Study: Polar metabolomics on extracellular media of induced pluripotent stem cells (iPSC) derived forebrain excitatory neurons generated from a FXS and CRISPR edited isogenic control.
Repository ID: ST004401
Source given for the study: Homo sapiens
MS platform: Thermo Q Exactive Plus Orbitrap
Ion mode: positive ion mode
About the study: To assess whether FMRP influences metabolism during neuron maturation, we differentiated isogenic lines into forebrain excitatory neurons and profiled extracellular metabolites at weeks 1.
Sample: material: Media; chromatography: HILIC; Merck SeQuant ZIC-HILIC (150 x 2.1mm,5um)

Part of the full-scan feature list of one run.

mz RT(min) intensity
171.959 10.37 3.9e4
104.037 10.37 3.0e4
291.640 10.40 4.4e4
194.137 10.40 3.6e4
183.975 10.40 3.4e4
179.118 10.40 3.2e4
116.062 10.40 3.2e4
101.116 10.40 3.1e4
300.892 10.40 2.9e4
218.984 10.42 1.5e5
202.922 10.42 6.5e4
167.013 10.42 5.5e4
127.123 10.42 5.2e4
297.916 10.42 3.4e4
83.050 10.42 3.0e4
135.092 10.42 2.9e4
178.036 10.42 2.7e4
96.081 10.45 2.1e5
164.930 10.45 1.8e5
163.098 10.45 1.4e5
118.082 10.45 8.3e4
162.929 10.45 5.1e4
190.098 10.45 5.0e4
149.071 10.45 3.5e4
281.939 10.45 2.3e4
112.087 10.47 5.5e5
128.954 10.47 3.6e5
83.061 10.47 3.6e5
233.124 10.47 7.2e4
120.972 10.47 6.6e4
239.932 10.47 5.8e4
113.030 10.47 4.7e4
251.989 10.47 4.3e4
354.036 10.47 4.2e4
173.165 10.47 3.3e4
232.040 10.47 2.4e4
187.108 10.47 2.3e4
142.098 10.47 2.3e4
70.066 10.49 2.9e5
94.066 10.49 5.6e4
